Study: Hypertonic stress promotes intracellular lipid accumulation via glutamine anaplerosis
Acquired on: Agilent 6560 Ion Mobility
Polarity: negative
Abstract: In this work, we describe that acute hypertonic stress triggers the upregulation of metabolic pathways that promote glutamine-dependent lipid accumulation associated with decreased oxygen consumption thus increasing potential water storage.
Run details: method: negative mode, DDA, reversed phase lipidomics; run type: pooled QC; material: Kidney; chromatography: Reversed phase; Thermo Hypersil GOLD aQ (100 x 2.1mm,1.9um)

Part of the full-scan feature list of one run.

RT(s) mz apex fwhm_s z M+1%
826 773.5744 4.9e3 9 - -
826 1584.1581 8.9e3 10 1 84
826 473.2819 4.4e3 22 - -
826 1581.1530 3.6e3 21 1 127
827 877.5826 7.5e3 10 1 63
827 1652.2137 4.9e3 10 1 106
827 908.6022 4.6e3 9 1 64
827 1610.1880 4.2e3 9 - -
827 667.5134 3.7e3 27 - -
827 748.5432 3.6e3 4 - -
828 1627.2028 7.1e3 11 - -
829 826.5892 8.0e3 10 - -
829 823.5666 4.8e3 7 1 69
829 906.6190 3.7e3 9 - -
829 707.6553 6.5e3 15 1 59
830 1165.7567 7.7e3 6 1 62
831 1480.1096 1.0e4 9 1 92
831 1458.1113 4.5e3 14 1 71
831 1516.1026 8.6e3 12 1 82
831 1433.0881 5.8e3 7 1 68
832 903.5967 8.6e3 9 - -
832 862.5585 3.3e3 17 - -
832 748.5336 3.4e3 6 - -
833 1280.0807 5.3e3 16 - -
833 1527.1501 4.1e3 14 - -
833 1502.1406 5.7e3 9 - -
833 904.6009 3.9e3 8 - -
834 852.6117 3.7e3 15 - -
835 846.6121 9.7e3 11 1 31
836 1341.1012 3.5e3 9 - -
836 1584.1814 7.9e3 6 - -
836 1493.0952 5.8e3 13 - -
836 1457.1079 5.5e3 12 - -
836 892.6415 5.3e3 10 1 63
836 1611.2043 4.7e3 6 - -
837 1558.1612 9.8e3 8 1 97
837 1406.0879 7.5e3 9 1 61
837 1518.1081 5.0e3 21 1 66
837 1320.0837 3.8e3 8 - -
837 705.6721 3.4e3 15 1 54
837 564.5364 6.3e3 5 1 50
837 836.5437 6.1e3 7 - -
837 662.5727 4.7e3 8 1 58
838 637.5610 9.2e3 7 1 29
838 1421.1108 7.8e3 9 - -
838 854.6251 7.4e3 9 1 45
839 704.6618 3.5e3 9 - -
839 1586.2012 7.1e3 13 1 94
840 1489.1365 7.6e3 10 - -
840 1628.2130 4.6e3 13 1 103
840 1517.1399 4.2e3 5 - -
840 627.5311 3.8e3 7 - -
841 165.0398 7.9e3 7 - -
841 1551.1765 5.9e3 18 - -
841 1488.5379 1.0e4 7 1 30
841 313.0782 7.9e3 8 - -
841 1500.5415 5.5e3 8 2 134
842 863.6010 9.6e3 6 - -
842 832.5828 8.6e3 7 - -
842 1487.5338 6.9e3 6 2 124
842 1489.0411 6.1e3 7 - -
842 1475.0302 4.8e3 7 2 91
842 1281.0847 4.5e3 12 1 45
842 838.5767 4.5e3 4 - -
842 1342.1198 3.6e3 12 1 98
843 1605.1955 4.9e3 11 - -
843 833.5831 4.4e3 6 - -
843 1579.1797 3.5e3 9 - -
846 865.5901 5.6e3 8 - -
846 1482.1323 6.7e3 24 1 60
846 1481.1526 6.2e3 6 - -
846 821.5893 6.1e3 9 - -
847 1443.1220 3.6e3 6 - -
848 884.6070 7.3e3 9 1 48
848 1588.2107 6.1e3 23 - -
849 1469.1369 3.9e3 6 - -
849 908.6370 1.0e4 6 1 60
849 813.6071 7.9e3 14 - -
850 718.5394 8.6e3 6 1 41
850 1487.1487 8.5e3 6 1 118
850 838.5610 3.9e3 6 - -
851 870.6231 9.5e3 10 - -
851 1296.0804 7.0e3 6 1 88
851 1589.2262 5.2e3 16 - -
853 179.9825 3.3e3 5 - -
854 190.0931 4.4e3 5 - -
854 196.6137 3.4e3 6 - -
854 190.3431 4.4e3 6 - -
855 1600.1516 3.6e3 10 1 99
856 200.6648 4.3e3 5 - -
856 200.9194 3.7e3 7 - -
856 852.6562 9.5e3 7 1 61
857 826.6408 1.0e4 8 1 64
857 902.6037 5.5e3 20 - -
857 1632.2381 4.6e3 10 - -
857 809.6005 3.5e3 11 - -
858 1688.2006 5.1e3 10 1 97
858 774.5778 4.0e3 8 - -
858 1503.1638 3.5e3 24 1 98
859 849.5965 7.5e3 22 - -
859 1529.1867 4.4e3 16 - -
863 578.5528 5.1e3 8 - -
864 743.5947 4.4e3 6 - -
865 850.5994 3.8e3 25 - -
865 1555.1982 3.7e3 26 1 103
865 1530.1870 3.6e3 16 1 73
866 1452.8945 7.0e3 10 1 81
866 1672.2441 5.8e3 18 - -
866 1550.1935 3.5e3 14 - -
866 839.6199 3.4e3 12 - -
867 805.7254 3.8e3 8 - -
867 871.6221 6.6e3 14 1 76
867 838.5621 4.6e3 24 - -
867 1657.2523 4.5e3 12 - -
867 1669.2805 3.6e3 11 1 95
868 677.6424 5.6e3 16 1 52
868 927.6137 5.5e3 17 1 36
868 1673.2463 5.5e3 14 1 64
868 775.5781 5.4e3 7 - -
868 897.6323 5.0e3 15 1 75
868 923.6467 4.8e3 15 1 58
869 1630.2329 9.1e3 24 1 95
869 815.5665 7.2e3 18 - -
869 1584.1914 5.6e3 12 1 103
869 622.5791 5.0e3 8 1 56
870 1656.2503 4.3e3 13 - -
870 926.6100 9.4e3 19 - -
870 864.5708 3.9e3 14 1 65
870 823.5898 3.9e3 22 1 65
871 828.6066 5.7e3 17 - -
871 794.6024 3.4e3 20 - -
871 733.7054 7.4e3 13 - -
871 801.6106 5.5e3 10 - -
871 878.6168 4.1e3 16 - -
872 726.6238 5.7e3 6 1 58
872 776.5560 4.5e3 33 1 54
873 810.5284 6.9e3 38 - -
873 911.6422 3.4e3 7 - -
873 1247.3056 4.9e3 6 1 84
873 700.6088 4.7e3 5 - -
874 1249.3064 5.9e3 6 1 60
875 910.6353 6.5e3 8 - -
875 735.6886 3.6e3 27 - -
876 877.6139 6.9e3 16 - -
876 731.6910 5.0e3 15 - -
876 775.7197 4.0e3 11 - -
877 903.6314 8.2e3 11 - -
877 774.5625 8.1e3 27 1 59
877 1526.1820 4.5e3 13 1 102
877 787.5326 3.5e3 33 - -
877 811.5319 3.5e3 43 - -
878 840.6500 7.7e3 5 1 52
878 761.5177 5.5e3 44 - -
878 1519.1136 4.9e3 8 - -
878 1539.2036 4.0e3 21 1 96
878 647.6313 3.6e3 29 - -
878 666.5096 6.8e3 47 - -
878 820.6080 5.9e3 15 1 59
878 904.6361 5.3e3 13 1 35
878 1474.1490 5.1e3 9 1 78
878 1500.1661 4.3e3 14 - -
879 784.5880 1.0e4 13 1 62
879 750.7054 6.6e3 19 - -
879 1544.1856 6.1e3 19 - -
880 1492.9235 5.8e3 11 1 83
880 769.5961 5.6e3 19 - -
880 763.6991 4.4e3 13 - -
881 1510.1539 7.3e3 9 - -
881 1136.7223 4.1e3 19 - -
883 1460.1358 9.8e3 10 1 81
883 823.5661 6.1e3 3 - -
883 1534.8946 5.2e3 8 1 100
883 707.5924 4.5e3 8 - -
883 644.5972 6.1e3 6 1 51
883 1511.1575 5.7e3 10 1 124
883 655.5626 4.8e3 6 1 49
883 1374.1596 4.4e3 6 1 93
883 1348.1454 4.4e3 7 1 90
883 681.5803 4.0e3 7 - -
884 1135.7179 6.1e3 24 - -
884 1519.1765 4.7e3 18 - -
884 1324.1407 4.0e3 6 1 72
884 673.6497 4.0e3 17 - -
885 618.5822 6.7e3 7 1 52
885 165.0192 1.0e4 24 - -
885 1545.1875 4.4e3 25 - -
885 1350.1571 4.3e3 8 1 69
885 847.7721 3.7e3 22 - -
886 745.7067 1.0e4 12 1 61
886 1016.7242 8.0e3 7 1 67
887 1488.1662 8.6e3 13 - -
887 990.7092 8.3e3 7 1 62
887 1462.1518 7.7e3 9 1 86
887 1514.1849 6.6e3 18 1 78
887 850.6048 4.3e3 16 - -
888 875.6836 6.6e3 11 1 55
888 1161.7344 4.4e3 19 1 70
889 919.6278 7.5e3 12 1 64
889 1489.1721 7.0e3 12 1 64
889 747.7166 6.6e3 20 1 47
889 1501.1745 4.0e3 21 - -
889 945.6445 3.6e3 9 1 72
890 1528.1998 4.4e3 18 - -
890 824.5789 1.0e4 10 1 48
891 661.6485 3.5e3 32 - -
891 1502.1881 4.6e3 12 - -
891 1529.2105 4.6e3 12 1 75
892 911.6516 9.3e3 13 - -
893 910.6506 9.4e3 27 - -
893 808.6179 5.3e3 8 1 60
894 746.5618 3.5e3 7 - -
895 373.0105 3.5e3 6 - -
896 677.6708 8.0e3 16 1 54
896 1207.8035 5.6e3 6 1 74
896 808.6628 8.4e3 8 1 61
896 1570.2045 5.1e3 26 1 72
896 863.7766 4.2e3 21 - -
896 903.8033 3.8e3 8 - -
896 791.7416 3.6e3 6 - -
897 640.5889 8.1e3 6 1 42
897 896.6484 7.6e3 6 1 59
897 721.6704 6.0e3 8 1 47
897 789.7336 5.2e3 11 - -
897 875.8014 4.5e3 10 - -
897 815.5656 4.5e3 13 - -
897 735.6948 3.9e3 9 - -
897 877.7835 3.9e3 27 1 76
897 791.7314 3.8e3 23 - -
897 565.5538 3.3e3 34 - -
898 807.7438 5.9e3 8 - -
898 922.6602 5.4e3 8 1 78
898 847.7751 5.1e3 23 - -
898 1582.2529 4.5e3 5 1 110
898 579.5362 4.1e3 14 - -
898 919.8215 3.9e3 13 1 59
898 833.7608 3.9e3 13 - -
898 845.7665 3.6e3 12 - -
898 803.7485 9.6e3 16 1 65
898 866.5923 7.2e3 8 1 67
898 761.7034 6.1e3 43 - -
898 861.7855 5.3e3 14 - -
898 821.7533 4.9e3 35 1 60
898 734.7094 4.2e3 19 - -
898 1556.2263 3.7e3 19 1 100
898 341.0048 3.4e3 27 - -
898 759.7218 3.4e3 15 - -
899 593.4089 7.6e3 24 - -
899 591.5713 4.9e3 21 - -
899 469.0235 3.6e3 8 - -
899 790.7356 3.4e3 18 - -
900 898.6511 4.6e3 20 - -
900 905.8130 4.5e3 16 - -
900 1602.2787 4.2e3 6 1 86
900 621.5817 3.7e3 40 - -
900 1616.2526 3.6e3 15 - -
900 1628.2986 3.4e3 8 1 89
900 936.6689 8.4e3 10 1 63
900 762.7064 3.7e3 50 - -
901 689.6808 7.5e3 8 1 59
901 314.0792 6.4e3 5 - -
901 1572.2219 5.8e3 12 1 92
901 820.7474 4.6e3 10 - -
901 1591.2413 4.2e3 10 - -
902 1322.3273 6.7e3 6 1 92
902 1321.3278 4.3e3 6 - -
902 1546.2078 4.1e3 12 - -
903 1590.2337 4.6e3 14 - -
903 1617.2608 3.5e3 11 - -
903 888.6243 4.0e3 4 - -
903 810.6030 3.5e3 9 - -
904 1547.2141 3.8e3 8 - -
905 745.5897 7.8e3 11 1 35
905 913.6411 5.1e3 4 - -
905 1562.1720 3.7e3 11 1 96
906 770.6059 8.1e3 16 - -
906 830.6265 5.9e3 6 - -
906 809.6075 4.2e3 8 - -
906 1608.2517 3.3e3 5 - -
907 1644.2900 5.3e3 4 - -
907 954.6397 3.4e3 23 - -
908 1609.2614 3.7e3 13 1 73
909 1660.2926 9.0e3 9 1 92
909 676.6264 1.0e4 6 1 54
909 862.7914 3.3e3 48 - -
910 928.6265 6.5e3 16 1 52
910 624.5935 5.5e3 6 1 42
910 875.6690 4.0e3 9 - -
910 719.6905 7.3e3 11 1 61
912 874.6665 7.3e3 9 - -
912 1579.2690 5.4e3 10 1 89
913 849.6503 5.2e3 19 - -
914 771.6360 1.0e4 10 - -
914 927.6686 5.6e3 18 - -
914 776.7554 3.8e3 34 - -
915 1621.3003 4.8e3 17 - -
916 728.6410 8.6e3 5 1 46
916 848.6503 7.7e3 19 - -
916 812.6185 6.5e3 10 1 60
916 877.7896 3.4e3 11 - -
916 775.7510 6.2e3 12 - -
916 772.6391 5.2e3 11 1 40
917 884.6933 7.5e3 16 1 35
917 786.6054 5.6e3 6 1 56
917 773.7380 4.3e3 27 - -
917 875.6860 3.8e3 7 - -
917 1575.2069 3.5e3 14 - -
918 817.5967 5.6e3 3 - -
919 1595.2809 8.4e3 8 1 97
919 1556.2350 3.6e3 8 1 103
920 850.6014 6.1e3 8 1 57
920 1540.2031 4.7e3 7 1 102
920 1599.2570 3.9e3 8 1 60
920 1530.2187 3.7e3 9 1 113
920 1573.2473 3.4e3 6 - -
920 1514.1869 5.1e3 6 1 96
922 1598.2724 3.6e3 8 - -
922 709.6098 8.7e3 9 1 52
922 682.5921 6.5e3 10 - -
922 1505.2933 5.4e3 7 1 92
922 1597.2906 5.2e3 15 - -
922 1430.2252 4.1e3 6 1 131
923 1378.1944 6.9e3 6 1 107
923 792.7523 6.8e3 17 1 40
923 1479.2794 6.5e3 8 1 105
923 1189.7653 5.2e3 23 - -
923 719.6432 5.0e3 14 - -
923 811.6405 4.5e3 12 - -
923 744.5550 3.9e3 36 - -
924 1542.2145 3.9e3 10 - -
925 683.5943 9.8e3 8 1 60
925 718.6345 9.5e3 8 - -
925 1380.2078 8.2e3 6 1 86
925 656.5755 7.2e3 6 1 40
925 734.7096 3.6e3 20 - -
925 1395.3437 4.5e3 5 1 123
925 830.6095 4.3e3 9 - -
926 869.6705 1.0e4 7 - -
926 810.6355 9.4e3 13 - -
926 1546.2615 6.9e3 13 1 54
926 259.0009 4.0e3 19 - -
926 1558.2522 3.5e3 8 1 66
927 1572.2768 9.2e3 13 1 60
927 1518.2146 5.0e3 8 1 89
927 1532.2318 3.4e3 13 1 82
928 1190.7683 3.9e3 25 - -
929 787.7535 8.9e3 12 1 51
929 852.6162 5.7e3 9 - -
929 631.0274 3.3e3 8 - -
930 789.7629 5.7e3 17 1 58
930 355.0140 3.7e3 11 - -
930 911.0565 3.6e3 26 - -
932 715.6967 4.2e3 7 1 49
932 363.0075 3.7e3 13 - -
932 773.0483 3.5e3 9 - -
932 230.9866 3.8e3 13 - -
932 693.0341 3.6e3 15 - -
933 441.0124 3.6e3 13 - -
933 421.0088 3.4e3 9 - -
933 351.0046 3.3e3 5 - -
934 882.7015 5.7e3 10 - -
934 703.6948 4.1e3 21 - -
934 894.6229 3.9e3 9 1 69
935 549.5595 3.9e3 21 - -
935 487.0208 3.4e3 11 - -
936 868.6070 8.4e3 14 1 52
936 1613.3022 7.0e3 6 1 63
936 861.7897 5.3e3 37 - -
936 806.7657 4.3e3 30 1 69
936 493.0235 3.8e3 9 - -
936 1669.3642 3.5e3 4 - -
936 903.8280 3.4e3 93 - -
936 819.7765 7.6e3 8 1 59
936 593.0284 3.4e3 15 - -
936 757.0431 3.3e3 20 - -
937 719.7165 6.3e3 16 - -
937 796.6216 4.8e3 12 - -
937 1612.3038 4.2e3 5 - -
937 286.9972 3.6e3 13 - -
937 849.7877 3.5e3 28 - -
937 479.0212 3.9e3 12 - -
937 485.0185 3.4e3 6 - -
937 667.0401 3.4e3 9 - -
938 805.7626 9.2e3 16 - -
938 789.0462 3.9e3 37 - -
938 703.0413 3.6e3 14 - -
938 467.0149 3.6e3 11 - -
939 976.7357 4.9e3 7 1 67
939 1002.7518 4.6e3 13 1 64
939 499.0194 3.7e3 14 - -
939 495.0212 3.6e3 9 - -
939 641.0302 3.6e3 9 - -
939 607.0265 3.5e3 4 - -
939 751.0381 3.4e3 8 - -
939 611.0367 3.3e3 5 - -
940 706.6368 1.0e4 8 1 56
940 356.9999 3.9e3 9 - -
940 445.0148 3.5e3 12 - -
940 711.0402 3.4e3 51 - -
941 806.6249 5.5e3 23 - -
941 226.9953 4.0e3 25 - -
